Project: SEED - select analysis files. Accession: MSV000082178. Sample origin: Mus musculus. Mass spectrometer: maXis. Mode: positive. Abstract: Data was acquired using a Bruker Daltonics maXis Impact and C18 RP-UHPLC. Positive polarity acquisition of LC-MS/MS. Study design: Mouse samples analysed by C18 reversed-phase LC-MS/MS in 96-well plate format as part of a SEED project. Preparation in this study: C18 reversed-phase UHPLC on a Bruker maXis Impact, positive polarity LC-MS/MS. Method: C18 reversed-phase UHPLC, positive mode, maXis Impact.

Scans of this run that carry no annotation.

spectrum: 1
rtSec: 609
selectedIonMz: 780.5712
Ion m/z | Intensity
87.0458 | 100.0
203.1325 | 29.9
261.1765 | 13.0
175.1382 | 9.9
341.2021 | 9.0
145.0885 | 9.0
117.0940 | 8.9
115.0790 | 8.3
319.2191 | 7.9
200.1265 | 6.5
233.1803 | 6.3
475.3057 | 6.0
157.1254 | 5.8
399.2508 | 5.6
81.0329 | 5.3
417.2567 | 5.3
88.0493 | 4.7
707.4743 | 4.6

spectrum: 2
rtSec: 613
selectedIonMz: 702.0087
Ion m/z | Intensity
698.9683 | 100.0
157.1258 | 87.0
698.4605 | 71.8
226.9552 | 70.8
699.4736 | 54.4
99.0828 | 26.9
429.2885 | 23.8
115.0790 | 16.8
699.9727 | 15.0
206.1492 | 13.5
175.1343 | 12.8
362.9360 | 12.8
681.4847 | 12.4
215.1688 | 12.1
371.2488 | 10.2

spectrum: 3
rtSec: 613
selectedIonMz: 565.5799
Ion m/z | Intensity
282.2868 | 100.0
310.3177 | 96.2
226.9564 | 42.0
158.9678 | 28.9
327.3430 | 27.3
299.3136 | 26.9
281.3011 | 25.4
283.2895 | 24.7
311.3197 | 21.2
563.3819 | 14.7
309.3312 | 14.6
565.5767 | 13.9
90.9783 | 12.9
328.3482 | 9.9
562.3398 | 8.4
300.3145 | 5.9
284.2976 | 3.8
284.8205 | 3.6

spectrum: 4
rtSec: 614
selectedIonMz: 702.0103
Ion m/z | Intensity
157.1255 | 100.0
698.4699 | 84.9
698.9677 | 83.8
226.9554 | 62.7
699.4686 | 47.3
681.9807 | 24.6
99.0820 | 23.8
158.9677 | 23.0
215.1678 | 22.2
700.0061 | 14.8
233.1839 | 13.9
362.9305 | 12.1
429.2916 | 10.7
294.9460 | 10.6
177.1225 | 10.4
203.1369 | 9.9
300.0596 | 9.8
200.9539 | 9.5

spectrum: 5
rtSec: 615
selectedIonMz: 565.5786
Ion m/z | Intensity
282.2864 | 100.0
310.3174 | 87.8
226.9581 | 39.6
311.3203 | 28.6
158.9673 | 28.3
299.3128 | 27.4
327.3447 | 18.2
281.3028 | 16.1
309.3365 | 14.5
283.2881 | 14.3
565.5823 | 10.3
563.3902 | 9.2
563.3436 | 8.2
328.3459 | 8.2
90.9785 | 7.4
562.3309 | 6.8
300.3155 | 4.7
284.2982 | 3.2

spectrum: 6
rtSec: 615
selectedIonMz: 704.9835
Ion m/z | Intensity
704.9861 | 100.0
226.9596 | 11.2
157.1266 | 10.1
681.4832 | 7.1
371.2499 | 4.5
115.0766 | 4.3
158.9669 | 3.7
295.1982 | 3.4
215.1705 | 2.7
702.4985 | 2.3

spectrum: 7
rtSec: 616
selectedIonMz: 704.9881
Ion m/z | Intensity
704.9872 | 100.0
226.9568 | 26.9
157.1264 | 15.8
99.0840 | 7.0
215.1708 | 6.7
362.9341 | 5.8
206.1456 | 5.4
158.9668 | 5.3
115.0788 | 5.2
681.4942 | 4.7
702.0150 | 3.5
90.9774 | 3.4
294.9400 | 3.3

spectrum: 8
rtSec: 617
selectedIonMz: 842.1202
Ion m/z | Intensity
175.1381 | 100.0
117.0945 | 92.7
233.1838 | 52.9
737.5145 | 52.6
563.3891 | 52.4
226.9574 | 52.1
505.3422 | 48.4
186.1322 | 44.4
157.1184 | 42.8
389.2552 | 42.6
795.5546 | 41.4
621.4305 | 40.1
738.5248 | 40.1
87.0446 | 38.1
291.2257 | 33.8
679.4777 | 33.6
447.3019 | 30.3
215.1463 | 29.6

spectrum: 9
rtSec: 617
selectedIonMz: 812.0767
Ion m/z | Intensity
87.0463 | 100.0
203.1317 | 40.4
145.0889 | 14.3
261.1743 | 14.2
117.0943 | 14.1
200.1261 | 12.2
812.0750 | 8.6
233.1814 | 8.0
475.2949 | 7.4
707.4760 | 6.7
533.3352 | 6.7
258.1673 | 6.5
229.1467 | 6.5
792.0497 | 6.4
175.1360 | 5.7
115.0768 | 5.6
341.2059 | 5.4
791.5634 | 5.1

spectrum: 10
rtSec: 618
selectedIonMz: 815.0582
Ion m/z | Intensity
815.0557 | 100.0
87.0464 | 22.2
203.1319 | 7.5
261.1779 | 4.7
200.1261 | 4.6
229.1473 | 3.4
812.5731 | 3.3
812.0651 | 3.1
417.2542 | 2.8
791.5521 | 2.2
359.2105 | 2.2
399.2436 | 2.1
792.0624 | 2.1
145.0901 | 2.0
813.0773 | 1.9
765.5104 | 1.8
475.3018 | 1.7
319.2205 | 1.6

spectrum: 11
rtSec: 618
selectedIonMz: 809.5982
Ion m/z | Intensity
87.0466 | 100.0
203.1336 | 37.0
261.1762 | 17.3
175.1386 | 12.1
145.0882 | 11.2
200.1246 | 10.5
319.2198 | 8.9
233.1812 | 7.7
359.2125 | 7.6
117.0928 | 7.3
417.2571 | 6.7
807.5329 | 5.8
204.1345 | 5.7
341.2049 | 5.5
475.3001 | 5.4
88.0482 | 5.1
157.1254 | 5.0
533.3472 | 4.7

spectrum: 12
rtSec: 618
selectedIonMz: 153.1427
Ion m/z | Intensity
153.1421 | 100.0
125.1106 | 10.5
96.0860 | 5.5

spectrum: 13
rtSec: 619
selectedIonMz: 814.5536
Ion m/z | Intensity
814.5533 | 100.0
87.0459 | 28.4
203.1327 | 8.0
812.0729 | 4.3
229.1482 | 3.9
200.1263 | 3.9
261.1753 | 3.7
812.5760 | 3.1
341.2015 | 2.8
417.2547 | 2.5
145.0905 | 2.5
319.2200 | 2.2
81.0339 | 2.1
117.0945 | 2.1
475.3000 | 1.9
359.2131 | 1.7
157.1262 | 1.5
649.4409 | 1.5

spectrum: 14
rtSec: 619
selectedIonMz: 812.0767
Ion m/z | Intensity
87.0459 | 100.0
203.1326 | 46.0
200.1266 | 22.9
261.1763 | 20.5
145.0905 | 13.8
175.1376 | 13.2
117.0951 | 12.7
233.1775 | 10.0
417.2534 | 10.0
341.2064 | 7.5
157.1264 | 7.4
812.0826 | 6.6
791.5461 | 5.5
475.3034 | 5.5
515.3311 | 5.5
229.1504 | 5.3
262.1781 | 5.3
533.3406 | 5.3

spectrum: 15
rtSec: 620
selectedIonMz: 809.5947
Ion m/z | Intensity
87.0461 | 100.0
203.1332 | 38.6
117.0943 | 30.9
200.1265 | 26.2
145.0893 | 20.1
261.1750 | 16.5
175.1378 | 16.1
233.1808 | 15.0
81.0329 | 14.5
417.2554 | 10.5
359.2120 | 10.4
341.1999 | 9.6
229.1506 | 8.8
475.2968 | 8.7
319.2220 | 8.4
533.3478 | 8.2
649.4249 | 7.5
115.0777 | 6.6

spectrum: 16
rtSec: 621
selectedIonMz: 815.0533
Ion m/z | Intensity
815.0539 | 100.0
87.0461 | 27.2
203.1332 | 8.6
200.1273 | 6.3
261.1772 | 4.6
145.0891 | 3.7
417.2549 | 3.1
812.0735 | 2.6
791.5511 | 2.3
229.1457 | 2.3
812.5788 | 2.3
359.2157 | 2.2
258.1693 | 2.1
399.2462 | 2.1
533.3421 | 2.1
341.2055 | 2.1
475.2963 | 2.0
591.3843 | 1.9

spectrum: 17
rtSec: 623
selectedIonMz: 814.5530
Ion m/z | Intensity
814.5504 | 100.0
87.0460 | 31.2
203.1331 | 9.2
200.1261 | 6.3
812.0677 | 3.8
812.5764 | 3.5
81.0338 | 2.6
319.2169 | 2.5
341.2006 | 2.4
233.1767 | 2.3
229.1496 | 2.2
417.2612 | 2.2
792.0380 | 2.2
117.0944 | 2.0
99.0827 | 1.9
515.3282 | 1.9
591.3838 | 1.8
475.2978 | 1.7

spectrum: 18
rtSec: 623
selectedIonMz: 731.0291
Ion m/z | Intensity
727.9916 | 100.0
727.4863 | 93.7
157.1239 | 68.1
728.4872 | 65.4
728.9927 | 27.1
729.4929 | 24.2
87.0462 | 23.9
226.9548 | 18.9
215.1703 | 18.1
158.9653 | 17.6
99.0807 | 15.3
698.9594 | 14.9
117.0932 | 12.5
158.1253 | 11.7
177.1231 | 11.2
175.1365 | 11.0
704.4780 | 10.6
706.1544 | 9.4

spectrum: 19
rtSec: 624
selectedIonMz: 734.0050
Ion m/z | Intensity
734.0087 | 100.0
157.1258 | 15.5
226.9571 | 13.1
87.0469 | 6.1
158.9684 | 6.0
215.1645 | 4.1
698.4677 | 3.4
711.0133 | 3.2
177.1208 | 3.1
235.1679 | 2.7
371.2555 | 2.6
117.0920 | 2.4
353.2369 | 2.3
295.1902 | 2.3
429.2895 | 2.0

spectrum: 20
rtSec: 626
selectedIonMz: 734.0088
Ion m/z | Intensity
734.0062 | 100.0
157.1266 | 21.3
226.9561 | 10.9
158.9686 | 6.2
215.1688 | 5.8
731.5136 | 5.2
711.0022 | 5.1
87.0468 | 4.4
177.1215 | 3.8
429.2933 | 3.8
710.5080 | 3.1
99.0820 | 2.9
362.9359 | 2.4
731.0343 | 2.3
732.0613 | 2.3

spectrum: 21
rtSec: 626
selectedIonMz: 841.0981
Ion m/z | Intensity
87.0460 | 100.0
203.1346 | 40.2
117.0943 | 22.3
261.1767 | 22.0
226.9566 | 21.5
233.1809 | 17.4
229.1501 | 15.7
841.1044 | 15.6
175.1356 | 15.3
200.1295 | 10.7
341.2020 | 10.4
145.0899 | 10.1
88.0480 | 7.3
371.2491 | 6.8
821.5706 | 6.3
417.2518 | 6.2
255.1626 | 6.2
99.0828 | 6.1

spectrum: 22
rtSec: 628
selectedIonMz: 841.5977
Ion m/z | Intensity
87.0457 | 100.0
203.1341 | 44.4
175.1370 | 20.8
200.1258 | 19.5
226.9567 | 19.3
841.5980 | 18.4
145.0892 | 13.3
117.0938 | 13.0
233.1780 | 12.1
261.1771 | 8.6
707.4646 | 7.6
341.2021 | 7.3
319.2142 | 6.8
417.2532 | 6.7
475.2941 | 6.6
359.2104 | 6.1
765.5118 | 6.0
81.0343 | 5.8

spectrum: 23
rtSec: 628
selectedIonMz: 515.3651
Ion m/z | Intensity
515.3646 | 100.0
158.9688 | 13.2
184.8959 | 8.0
176.0715 | 7.5
469.3279 | 7.0
175.0391 | 6.4
128.9573 | 6.3
226.9591 | 6.0
302.8658 | 5.8
107.9688 | 5.3

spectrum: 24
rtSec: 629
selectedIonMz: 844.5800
Ion m/z | Intensity
844.5795 | 100.0
87.0461 | 44.5
203.1335 | 14.5
145.0903 | 8.5
200.1261 | 7.6
261.1788 | 5.2
417.2560 | 5.2
842.0984 | 4.6
841.5970 | 4.5
319.2181 | 4.5
229.1471 | 4.3
475.3024 | 4.1
117.0929 | 4.1
81.0323 | 3.5
255.1633 | 3.4
820.5790 | 3.2
842.6038 | 3.0
399.2495 | 2.9

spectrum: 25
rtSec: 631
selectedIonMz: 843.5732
Ion m/z | Intensity
843.5742 | 100.0
87.0462 | 22.8
203.1329 | 10.4
200.1270 | 5.2
841.0968 | 4.4
841.5937 | 4.1
261.1750 | 2.7
226.9549 | 2.3
319.2160 | 2.3
117.0955 | 2.2
229.1472 | 2.1
823.5547 | 1.9
417.2564 | 1.6
341.1966 | 1.6
145.0903 | 1.6
81.0325 | 1.5
258.1689 | 1.4
399.2451 | 1.4

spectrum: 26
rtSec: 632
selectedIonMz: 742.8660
Ion m/z | Intensity
87.0451 | 100.0
203.1312 | 96.8
200.1272 | 44.1
229.1498 | 44.1
175.1379 | 32.9
117.0948 | 30.2
475.3001 | 29.4
649.4214 | 27.4
261.1766 | 26.7
157.1270 | 24.7
319.2209 | 23.7
216.9286 | 21.4
371.2495 | 20.4
139.0758 | 20.2
115.0781 | 19.9
533.3351 | 19.9
394.2553 | 19.7
359.2132 | 19.2

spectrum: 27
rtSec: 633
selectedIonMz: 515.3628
Ion m/z | Intensity
515.3656 | 100.0
90.9782 | 9.9
158.9671 | 9.5
107.9700 | 6.8
184.8943 | 5.1
513.3829 | 4.2
226.9536 | 4.1

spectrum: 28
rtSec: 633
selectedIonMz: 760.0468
Ion m/z | Intensity
757.0123 | 100.0
757.5146 | 75.3
756.5106 | 75.2
157.1253 | 64.5
226.9568 | 52.0
758.0091 | 24.5
177.1236 | 17.2
352.9100 | 14.4
175.1369 | 13.0
216.9307 | 13.0
158.9687 | 12.9
117.0941 | 10.8
99.0815 | 10.5
733.5040 | 10.0
218.9279 | 9.1
758.5118 | 9.0
215.1696 | 8.7
760.0493 | 8.4

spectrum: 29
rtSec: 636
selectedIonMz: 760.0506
Ion m/z | Intensity
757.0093 | 100.0
756.5059 | 71.6
157.1259 | 69.1
226.9557 | 43.7
757.5074 | 40.1
115.0778 | 20.4
215.1694 | 18.2
758.0021 | 16.0
420.8885 | 15.3
216.9278 | 12.5
758.5168 | 11.9
87.0470 | 11.5
158.9657 | 9.6
99.0811 | 9.5
175.1367 | 7.9
727.4916 | 7.9
117.0955 | 7.6
429.2877 | 7.4

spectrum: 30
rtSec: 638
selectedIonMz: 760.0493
Ion m/z | Intensity
757.0102 | 100.0
756.5054 | 74.0
757.5186 | 57.6
157.1259 | 57.2
226.9553 | 46.1
758.0123 | 24.4
99.0841 | 18.4
158.9694 | 18.1
420.8872 | 17.0
115.0773 | 15.1
353.2434 | 13.2
216.9275 | 12.8
175.1380 | 12.0
352.9046 | 11.2
215.1682 | 11.0
758.5188 | 11.0
117.0926 | 9.1
727.4805 | 9.0

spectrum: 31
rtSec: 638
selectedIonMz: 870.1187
Ion m/z | Intensity
87.0459 | 100.0
203.1332 | 41.0
870.1182 | 26.7
117.0940 | 22.9
200.1253 | 21.4
261.1741 | 19.8
175.1357 | 17.3
226.9574 | 13.2
145.0912 | 13.1
417.2575 | 10.9
229.1488 | 9.8
867.6523 | 7.7
258.1711 | 7.4
88.0494 | 7.0
233.1758 | 6.9
81.0329 | 6.0
341.1993 | 5.6
157.1270 | 5.3

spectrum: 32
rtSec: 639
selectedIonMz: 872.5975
Ion m/z | Intensity
872.5956 | 100.0
87.0456 | 27.5
203.1324 | 13.1
200.1280 | 5.2
870.6236 | 5.1
145.0880 | 4.3
870.1118 | 4.1
261.1777 | 3.7
226.9566 | 3.6
117.0944 | 3.4
229.1467 | 3.4
88.0498 | 2.7
849.5971 | 2.7
417.2533 | 2.4
157.1249 | 2.3
823.5624 | 2.1
81.0337 | 1.9
341.2029 | 1.9

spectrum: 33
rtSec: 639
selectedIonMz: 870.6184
Ion m/z | Intensity
87.0461 | 100.0
203.1323 | 52.3
200.1267 | 26.5
145.0892 | 21.5
117.0937 | 20.1
261.1759 | 17.1
175.1354 | 13.4
229.1475 | 13.2
319.2220 | 12.8
417.2574 | 11.8
258.1709 | 11.5
226.9572 | 10.1
81.0322 | 9.8
649.4293 | 9.3
204.1361 | 8.6
157.1251 | 8.3
99.0819 | 6.3
765.5148 | 6.3

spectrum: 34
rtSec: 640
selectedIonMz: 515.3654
Ion m/z | Intensity
515.3645 | 100.0
158.9699 | 16.7
184.8934 | 9.6
90.9792 | 8.0
513.4125 | 5.0
226.9591 | 4.8

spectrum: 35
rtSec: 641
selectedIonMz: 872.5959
Ion m/z | Intensity
872.5959 | 100.0
87.0457 | 21.7
203.1334 | 8.9
870.1211 | 7.3
870.6260 | 5.2
200.1275 | 5.2
226.9534 | 5.0
261.1742 | 4.9
229.1457 | 4.2
319.2201 | 2.8
117.0955 | 2.8
145.0885 | 2.7
533.3458 | 2.4
417.2546 | 2.4
81.0319 | 2.4
258.1684 | 2.3
649.4183 | 1.9
849.5884 | 1.8

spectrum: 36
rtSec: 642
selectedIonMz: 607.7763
Ion m/z | Intensity
200.9570 | 100.0
389.2575 | 90.3
447.3014 | 81.6
604.4169 | 67.6
380.2557 | 62.2
505.3427 | 59.4
216.9278 | 59.0
605.4237 | 55.0
117.0932 | 54.7
351.2290 | 54.3
226.9535 | 46.8
158.9670 | 46.4
563.3879 | 44.2
175.1371 | 41.0
409.2730 | 41.0
561.3766 | 39.6
157.1042 | 38.5
553.3747 | 32.0

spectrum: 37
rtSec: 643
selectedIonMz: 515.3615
Ion m/z | Intensity
515.3663 | 100.0
158.9679 | 16.6
226.9581 | 16.4
469.3183 | 7.2
90.9768 | 6.8
107.9689 | 4.8

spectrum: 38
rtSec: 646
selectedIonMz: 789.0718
Ion m/z | Intensity
786.0300 | 100.0
785.5308 | 76.2
157.1269 | 44.3
786.5402 | 30.2
787.0428 | 20.1
226.9564 | 19.3
215.1683 | 17.3
158.9686 | 14.2
99.0826 | 13.2
206.1448 | 9.0
87.0450 | 8.9
218.9243 | 8.9
158.1266 | 8.2
768.5424 | 7.9
295.1962 | 7.7
216.9273 | 7.4
97.0673 | 6.8
175.1372 | 6.7

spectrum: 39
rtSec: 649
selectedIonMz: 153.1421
Ion m/z | Intensity
153.1423 | 100.0
125.1094 | 11.5
96.0835 | 10.0
98.0882 | 5.5
111.0929 | 5.5
138.1153 | 3.4

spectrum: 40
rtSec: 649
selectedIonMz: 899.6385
Ion m/z | Intensity
87.0460 | 100.0
203.1320 | 52.2
899.6395 | 31.2
226.9602 | 24.0
200.1258 | 20.2
261.1728 | 19.8
117.0947 | 18.4
99.0838 | 14.6
233.1797 | 14.2
229.1495 | 13.1
175.1367 | 12.6
145.0883 | 12.4
475.2969 | 10.3
621.4277 | 10.3
319.2147 | 9.4
204.1343 | 9.0
186.1292 | 8.6
765.5290 | 7.8

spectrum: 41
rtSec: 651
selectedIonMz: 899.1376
Ion m/z | Intensity
87.0454 | 100.0
203.1318 | 66.6
899.1466 | 34.3
200.1269 | 33.3
145.0894 | 22.1
261.1750 | 21.3
226.9563 | 18.7
175.1364 | 16.6
117.0920 | 16.0
233.1766 | 13.3
229.1479 | 12.4
352.9029 | 11.3
216.9275 | 9.0
204.1387 | 8.9
417.2552 | 8.4
475.2924 | 8.1
115.0783 | 7.8
81.0327 | 6.7

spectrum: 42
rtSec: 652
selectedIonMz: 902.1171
Ion m/z | Intensity
902.1175 | 100.0
87.0455 | 27.8
203.1315 | 9.9
226.9560 | 8.2
899.1329 | 6.2
899.6397 | 6.2
200.1248 | 6.0
145.0887 | 5.2
261.1727 | 5.2
900.1326 | 4.7
117.0917 | 4.2
417.2470 | 2.6
157.1263 | 2.5
158.9670 | 2.3
175.1351 | 2.2
362.9348 | 2.0
204.1346 | 2.0
341.1970 | 1.8

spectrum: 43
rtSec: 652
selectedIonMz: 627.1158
Ion m/z | Intensity
226.9565 | 100.0
216.9274 | 48.3
158.9676 | 45.6
447.3007 | 25.0
505.3458 | 18.7
625.4085 | 18.5
389.2554 | 17.8
90.9786 | 15.7
218.9275 | 13.4
175.1413 | 10.8
200.9548 | 10.5
80.9486 | 10.3
622.4299 | 8.9
371.2542 | 8.5
294.9416 | 8.0
563.3835 | 8.0

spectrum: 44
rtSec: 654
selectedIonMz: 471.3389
Ion m/z | Intensity
471.3365 | 100.0
90.9788 | 6.1
80.9488 | 4.8

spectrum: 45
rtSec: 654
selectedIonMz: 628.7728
Ion m/z | Intensity
628.7708 | 100.0
226.9574 | 13.5
505.3398 | 9.9
158.9693 | 9.7
389.2603 | 7.8
117.0938 | 6.9
621.4331 | 6.5
447.2971 | 5.0
218.9263 | 4.5
157.1251 | 4.1
175.1351 | 4.1
233.1793 | 4.1
186.1264 | 4.0
563.3842 | 3.9
409.2737 | 3.8
380.2547 | 3.6
467.3178 | 3.5
115.0796 | 3.2

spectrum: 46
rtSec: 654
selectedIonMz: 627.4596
Ion m/z | Intensity
226.9562 | 100.0
216.9262 | 61.8
158.9694 | 47.4
447.2982 | 34.5
90.9766 | 31.0
389.2613 | 29.0
438.2939 | 25.1
117.0947 | 25.0
409.2783 | 23.0
175.1402 | 19.8
621.4194 | 19.8
505.3468 | 18.8
563.3806 | 18.7
467.3179 | 17.0
186.1287 | 16.6
218.9240 | 16.6
467.8183 | 15.2
438.8028 | 13.1

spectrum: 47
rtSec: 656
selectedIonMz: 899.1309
Ion m/z | Intensity
87.0452 | 100.0
226.9561 | 59.1
203.1321 | 43.8
200.1252 | 39.8
899.1382 | 32.1
157.1257 | 31.2
216.9288 | 25.9
261.1741 | 20.3
309.2867 | 19.2
352.9029 | 16.8
145.0882 | 16.7
420.8945 | 16.4
115.0763 | 15.0
117.0904 | 13.4
895.5941 | 13.1
287.1904 | 12.3

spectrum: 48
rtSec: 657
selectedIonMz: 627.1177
Ion m/z | Intensity
226.9550 | 100.0
389.2556 | 83.5
158.9676 | 78.8
216.9251 | 73.0
621.4262 | 69.9
447.2999 | 64.0
505.3389 | 59.2
117.0951 | 55.8
438.2971 | 46.0
371.2438 | 38.4
90.9791 | 36.2
563.3868 | 36.2
157.1088 | 34.1
467.3173 | 32.8
525.3618 | 32.6
218.9247 | 30.0
409.2777 | 29.8
380.2534 | 26.6

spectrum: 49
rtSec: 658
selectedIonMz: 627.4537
Ion m/z | Intensity
158.9676 | 100.0
505.3431 | 89.1
216.9253 | 88.4
226.9562 | 86.8
447.2993 | 72.5
563.3829 | 71.0
389.2598 | 63.7
117.0942 | 61.9
90.9784 | 54.2
438.2945 | 50.6
496.3379 | 49.9
313.2046 | 49.2
409.2725 | 45.1
621.4222 | 42.7
438.7949 | 40.6
429.2908 | 36.8
409.7757 | 35.2
467.3175 | 34.0

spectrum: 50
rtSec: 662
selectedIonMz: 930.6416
Ion m/z | Intensity
930.6364 | 100.0
87.0460 | 22.5
203.1326 | 14.8
928.1537 | 9.8
200.1249 | 8.9
175.1366 | 7.0
117.0928 | 6.7
928.6593 | 6.3
229.1460 | 4.7
186.1304 | 4.7
226.9554 | 4.6
145.0880 | 3.7
621.4223 | 3.7
99.0811 | 3.5
309.2878 | 3.5
853.6053 | 3.5
233.1773 | 3.4
216.9257 | 3.3

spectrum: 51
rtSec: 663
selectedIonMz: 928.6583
Ion m/z | Intensity
87.0458 | 100.0
203.1329 | 40.5
200.1270 | 35.5
117.0939 | 22.9
261.1743 | 17.7
928.6554 | 17.3
233.1804 | 16.3
229.1484 | 15.1
157.1271 | 12.3
145.0905 | 11.8
175.1345 | 11.5
563.3871 | 11.3
319.2138 | 11.2
309.2865 | 10.9
226.9528 | 10.9
447.3029 | 9.3
158.9707 | 8.6
258.1660 | 8.6

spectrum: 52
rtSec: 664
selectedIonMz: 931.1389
Ion m/z | Intensity
931.1385 | 100.0
87.0458 | 16.4
200.1250 | 7.5
928.6522 | 6.9
929.1572 | 6.1
203.1331 | 5.9
229.1465 | 4.8
928.1569 | 4.1
175.1357 | 4.0
261.1754 | 3.7
226.9552 | 3.5
157.1298 | 3.3
117.0913 | 3.1
145.0912 | 2.9
319.2169 | 2.6
99.0828 | 2.4
309.2846 | 2.3
679.4736 | 2.2

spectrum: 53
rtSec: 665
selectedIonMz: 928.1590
Ion m/z | Intensity
87.0459 | 100.0
203.1306 | 33.2
200.1267 | 32.2
226.9564 | 30.7
928.1615 | 24.4
145.0886 | 22.1
117.0929 | 18.9
261.1739 | 17.9
175.1382 | 17.7
309.2861 | 15.1
283.2725 | 12.4
229.1533 | 9.9
157.1273 | 9.6
765.5028 | 9.3
316.7126 | 8.6
81.0343 | 8.5
291.2274 | 7.9
621.4245 | 7.9

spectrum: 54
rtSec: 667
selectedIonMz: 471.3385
Ion m/z | Intensity
471.3367 | 100.0
135.0043 | 4.9
469.3908 | 4.8

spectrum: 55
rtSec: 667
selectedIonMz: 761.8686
Ion m/z | Intensity
87.0466 | 100.0
226.9553 | 73.7
216.9277 | 43.6
158.9686 | 25.3
352.9014 | 21.7
175.1360 | 18.8
218.9257 | 16.7
117.0930 | 16.1
417.2520 | 16.0
261.1759 | 15.7
203.1328 | 14.8
341.2007 | 13.0
200.1262 | 12.9
354.9017 | 12.7
229.1517 | 12.1
420.8918 | 11.9
258.1721 | 10.6
319.2111 | 10.6

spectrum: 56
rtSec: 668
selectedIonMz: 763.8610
Ion m/z | Intensity
763.8587 | 100.0
226.9545 | 34.1
87.0468 | 21.1
216.9258 | 16.7
203.1338 | 13.2
158.9674 | 9.4
475.2925 | 7.6
352.9056 | 7.6
117.0930 | 7.0
218.9230 | 7.0
229.1463 | 6.9
362.9341 | 6.7
341.2038 | 5.8
319.2114 | 5.3
200.1204 | 5.1
591.3802 | 5.1
145.0889 | 5.0
261.1794 | 5.0

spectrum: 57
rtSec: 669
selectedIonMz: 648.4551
Ion m/z | Intensity
648.4514 | 100.0
646.4419 | 9.5
646.9357 | 9.1
158.9670 | 7.1
226.9547 | 6.5
621.4254 | 5.5
447.2947 | 5.4
505.3383 | 5.1
389.2563 | 3.8
175.0327 | 3.5
438.2964 | 3.0
117.0914 | 3.0
429.2950 | 3.0
175.1357 | 2.8
467.8109 | 2.7
90.9782 | 2.7
313.2050 | 2.7
380.2464 | 2.6

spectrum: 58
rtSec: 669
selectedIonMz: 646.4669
Ion m/z | Intensity
447.2950 | 100.0
409.2748 | 60.4
467.3180 | 60.4
226.9552 | 57.6
505.3465 | 56.8
389.2591 | 55.8
215.1485 | 52.4
563.3798 | 50.1
496.3428 | 49.4
621.4184 | 47.0
157.1257 | 38.3
158.9666 | 36.5
438.2952 | 36.2
331.2099 | 34.7
273.1909 | 28.8
380.2478 | 28.5
175.1378 | 27.2
186.1307 | 27.0

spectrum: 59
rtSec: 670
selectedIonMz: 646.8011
Ion m/z | Intensity
621.4329 | 100.0
438.2944 | 91.6
505.3389 | 88.5
226.9543 | 84.4
447.2968 | 72.3
117.0928 | 66.6
186.1279 | 64.5
563.3844 | 63.2
389.2598 | 55.3
351.2344 | 45.7
622.4355 | 45.7
380.2508 | 41.0
496.3372 | 39.7
525.3568 | 38.9
233.1804 | 38.6
409.7715 | 36.8
371.2446 | 36.0
175.1358 | 35.8

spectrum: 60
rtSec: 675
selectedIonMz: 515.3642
Ion m/z | Intensity
515.3620 | 100.0
158.9674 | 15.9
175.0383 | 11.5
90.9780 | 9.7
226.9515 | 6.8
469.3451 | 6.4
107.9686 | 5.5
128.9577 | 5.1
176.0700 | 4.4
242.9271 | 4.2
184.8910 | 4.0

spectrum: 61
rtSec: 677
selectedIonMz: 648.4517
Ion m/z | Intensity
648.4507 | 100.0
447.2989 | 5.9
621.4247 | 5.2
380.2525 | 4.5
505.3391 | 4.1
438.2961 | 4.0
646.4392 | 4.0
467.3163 | 3.9
389.2540 | 3.9
409.2738 | 3.7
496.3412 | 3.6
563.3865 | 3.1
175.1351 | 2.7
646.9397 | 2.6
371.2446 | 2.6
226.9553 | 2.5
525.3575 | 2.4
117.0937 | 2.4

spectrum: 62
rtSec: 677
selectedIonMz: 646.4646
Ion m/z | Intensity
447.2986 | 100.0
505.3428 | 95.0
621.4292 | 87.6
563.3853 | 65.1
389.2559 | 61.6
409.2740 | 59.1
117.0925 | 58.5
438.2957 | 47.8
380.2493 | 47.0
313.2045 | 44.2
467.3198 | 40.2
496.3363 | 38.4
371.2427 | 37.5
175.1362 | 34.7
87.0468 | 33.4
438.8023 | 32.6
233.1779 | 32.3
554.3828 | 32.2

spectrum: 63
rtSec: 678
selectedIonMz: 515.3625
Ion m/z | Intensity
515.3619 | 100.0
158.9668 | 15.0
90.9776 | 10.8
175.0358 | 9.7
469.3188 | 5.9
226.9553 | 5.4
107.9695 | 5.0
176.0727 | 5.0

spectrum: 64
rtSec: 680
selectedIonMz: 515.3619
Ion m/z | Intensity
515.3625 | 100.0
158.9684 | 13.3
226.9571 | 12.0
90.9782 | 10.0
175.0360 | 6.7
107.9690 | 6.0
175.9588 | 5.1
243.9452 | 3.9

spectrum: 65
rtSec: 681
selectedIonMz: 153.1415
Ion m/z | Intensity
153.1409 | 100.0
125.1109 | 10.7
98.0834 | 4.8
96.0834 | 4.7
111.0942 | 3.0

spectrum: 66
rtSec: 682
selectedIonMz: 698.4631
Ion m/z | Intensity
226.9569 | 100.0
698.4637 | 83.1
158.9670 | 26.5
87.0461 | 9.8
90.9774 | 8.9
200.9557 | 7.6
294.9351 | 7.0
218.9241 | 6.5
695.4625 | 5.8
696.8038 | 5.6
216.9258 | 5.2

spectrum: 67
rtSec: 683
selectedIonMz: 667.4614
Ion m/z | Intensity
667.4617 | 100.0
226.9556 | 54.6
648.1119 | 24.9
158.9668 | 19.0
87.0460 | 17.6
117.0940 | 10.6
90.9782 | 9.2
648.4498 | 8.8
525.3589 | 6.5
175.1330 | 6.4
175.0381 | 6.2
157.1257 | 6.1
651.4454 | 5.5
563.3854 | 5.5
447.2992 | 5.2
648.7888 | 5.0
215.1371 | 4.9
438.2874 | 4.6

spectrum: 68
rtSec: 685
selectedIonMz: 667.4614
Ion m/z | Intensity
667.4613 | 100.0
226.9552 | 17.9
87.0457 | 11.3
158.9663 | 8.1
438.2952 | 7.0
648.1141 | 6.0
648.4545 | 5.8
203.1322 | 5.8
467.3139 | 5.6
447.2987 | 4.7
563.3848 | 4.3
505.3364 | 4.2
227.9600 | 4.0
389.2568 | 3.8
621.4280 | 3.7
648.7947 | 3.3
496.3414 | 3.2
651.4438 | 3.2

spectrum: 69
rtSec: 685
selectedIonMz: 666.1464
Ion m/z | Intensity
226.9548 | 100.0
87.0463 | 38.8
158.9665 | 36.5
447.2974 | 15.8
621.4279 | 15.6
505.3407 | 14.8
175.1340 | 14.4
663.4595 | 13.0
117.0934 | 12.4
389.2531 | 12.4
233.1794 | 11.5
362.9356 | 11.5
496.3353 | 11.5
438.2993 | 10.7
651.4472 | 10.7
186.1255 | 10.2
648.1328 | 9.8
90.9783 | 9.6

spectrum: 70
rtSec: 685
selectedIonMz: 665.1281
Ion m/z | Intensity
226.9530 | 100.0
87.0457 | 70.7
158.9676 | 61.7
117.0934 | 61.1
467.3146 | 47.8
389.2614 | 44.5
505.3427 | 41.5
175.1353 | 41.1
447.3009 | 40.7
663.4719 | 37.0
438.8020 | 34.4
496.3307 | 32.6
563.3835 | 32.2
233.1822 | 30.0
496.8401 | 28.7
621.4205 | 27.9
291.2240 | 24.3
90.9779 | 24.1

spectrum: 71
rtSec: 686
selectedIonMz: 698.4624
Ion m/z | Intensity
226.9547 | 100.0
698.4582 | 74.9
158.9669 | 17.7
87.0460 | 14.7
90.9778 | 10.9
362.9310 | 10.4
218.9220 | 7.3
294.9405 | 6.9
430.9159 | 6.5

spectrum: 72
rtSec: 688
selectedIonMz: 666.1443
Ion m/z | Intensity
226.9547 | 100.0
158.9671 | 54.0
87.0445 | 53.5
447.2960 | 49.3
505.3404 | 41.1
438.2918 | 40.3
621.4235 | 39.0
203.1318 | 36.2
409.2709 | 36.2
563.3802 | 34.2
117.0933 | 30.4
371.2485 | 27.1
90.9776 | 26.9
389.2541 | 26.3
351.2333 | 25.8
380.2503 | 25.1
525.3571 | 24.8
313.2032 | 20.0

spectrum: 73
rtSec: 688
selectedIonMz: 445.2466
Ion m/z | Intensity
445.2480 | 100.0
399.2397 | 30.6
443.3360 | 18.6
90.9767 | 12.0
158.9665 | 8.1
107.9696 | 6.2
176.0701 | 6.0
175.0372 | 4.9

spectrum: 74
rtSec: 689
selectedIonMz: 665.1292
Ion m/z | Intensity
226.9559 | 100.0
87.0452 | 73.3
389.2576 | 56.6
447.2974 | 54.1
117.0918 | 46.3
505.3401 | 45.7
175.1352 | 41.1
563.3856 | 36.5
621.4249 | 35.6
158.9655 | 32.6
467.3127 | 31.3
380.2470 | 31.1
409.2762 | 26.9
467.8217 | 25.9
203.1303 | 25.3
371.2475 | 25.3
186.1281 | 24.4
525.3614 | 24.1
